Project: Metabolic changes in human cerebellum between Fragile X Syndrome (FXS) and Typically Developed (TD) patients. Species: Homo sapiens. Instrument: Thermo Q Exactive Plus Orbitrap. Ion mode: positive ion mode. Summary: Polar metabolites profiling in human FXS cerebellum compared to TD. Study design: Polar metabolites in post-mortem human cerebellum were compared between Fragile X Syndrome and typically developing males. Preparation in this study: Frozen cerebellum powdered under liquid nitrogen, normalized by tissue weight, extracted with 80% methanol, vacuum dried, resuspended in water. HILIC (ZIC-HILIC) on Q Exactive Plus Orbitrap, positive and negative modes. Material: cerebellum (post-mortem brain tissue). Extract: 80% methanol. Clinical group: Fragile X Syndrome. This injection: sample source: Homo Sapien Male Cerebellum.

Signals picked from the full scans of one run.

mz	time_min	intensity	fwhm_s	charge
758.220	12.68	2.6e4	12	-
143.082	12.70	2.6e4	80	-
684.202	12.70	2.4e4	13	-
116.976	12.70	2.4e4	16	-
203.007	12.70	2.3e4	17	-
131.082	12.70	1.7e4	9	-
213.148	12.70	1.6e4	9	-
107.049	12.73	2.4e4	13	-
536.165	12.73	2.3e4	20	-
796.540	12.73	1.8e4	12	-
134.081	12.75	4.2e4	10	-
181.122	12.75	2.9e4	26	-
229.236	12.75	2.4e4	30	-
184.133	12.75	2.1e4	7	-
105.045	12.78	1.8e4	13	-
344.059	12.80	1.4e5	13	-
216.160	12.80	2.1e4	17	-
272.258	12.80	1.6e4	6	-
367.134	12.83	1.1e5	13	-
779.517	12.83	9.4e4	15	-
779.790	12.83	6.1e4	20	-
714.976	12.83	6.0e4	25	-
304.066	12.83	3.7e4	10	-
360.032	12.83	3.0e4	6	-
126.103	12.83	2.6e4	9	-
239.106	12.83	2.4e4	60	-
714.474	12.85	7.3e4	22	3
88.073	12.85	4.2e4	150	-
81.070	12.85	2.6e4	26	-
138.091	12.85	2.2e4	28	-
147.065	12.85	2.1e4	32	-
714.642	12.87	1.2e5	28	-
779.699	12.87	8.0e4	26	-
779.426	12.87	5.8e4	23	-
857.470	12.87	4.1e4	10	-
274.274	12.87	3.2e4	90	-
134.118	12.87	1.9e4	29	-
198.149	12.87	1.8e4	15	-
714.725	12.90	1.3e5	15	-
704.888	12.90	7.5e4	17	-
659.901	12.90	4.9e4	7	-
98.985	12.90	2.6e4	23	-
258.206	12.90	2.4e4	36	-
714.558	12.92	1.3e5	12	-
779.608	12.92	1.0e5	12	-
129.114	12.92	4.9e4	28	-
179.090	12.92	3.7e4	19	-
219.083	12.95	1.2e5	19	-
769.424	12.95	1.1e5	17	-
175.109	12.95	4.9e4	19	-
857.367	12.95	3.8e4	17	-
766.774	12.95	3.4e4	12	-
399.250	12.95	2.6e4	32	-
166.123	12.95	2.0e4	17	-
132.077	12.97	2.0e5	7	-
386.206	12.97	1.2e5	13	-
116.071	12.97	9.6e4	22	-
130.098	12.97	8.5e4	19	-
158.093	12.97	8.3e4	17	-
659.747	12.97	4.7e4	20	-
235.057	12.97	4.0e4	15	-
255.016	12.97	3.6e4	13	-
846.163	12.97	3.6e4	9	-
124.076	12.97	2.7e4	45	-
212.081	12.97	2.4e4	16	-
274.060	12.97	2.4e4	7	-
211.169	12.97	2.4e4	22	-
126.103	12.97	2.1e4	9	-
157.108	12.97	1.9e4	9	-
219.109	12.99	2.4e5	19	1
176.116	12.99	2.0e5	17	-
253.020	12.99	7.1e4	19	-
845.963	12.99	5.1e4	31	-
202.144	12.99	2.7e4	61	-
151.087	12.99	2.5e4	13	-
149.096	12.99	2.4e4	15	-
238.115	12.99	2.2e4	9	-
705.055	13.02	1.7e5	16	3
705.555	13.02	4.5e4	33	-
231.039	13.02	4.3e4	17	-
176.092	13.02	3.0e4	30	-
168.102	13.02	2.8e4	93	-
293.013	13.02	2.7e4	13	-
132.089	13.02	2.6e4	20	-
174.149	13.02	2.4e4	22	-
705.139	13.04	1.7e5	13	-
213.075	13.04	6.7e4	19	-
845.762	13.04	3.8e4	7	-
159.149	13.04	3.4e4	190	-
129.066	13.04	3.0e4	115	-
127.098	13.04	2.8e4	23	-
758.221	13.04	2.1e4	12	-
97.065	13.04	2.0e4	15	-
769.150	13.07	1.1e5	16	-
769.515	13.07	9.4e4	17	-
272.065	13.07	4.7e4	19	-
210.197	13.07	2.1e4	15	-
155.957	13.07	2.0e4	10	-
704.971	13.09	1.4e5	10	-
769.332	13.09	1.1e5	16	-
